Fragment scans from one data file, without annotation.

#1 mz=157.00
  107.000, 100.0
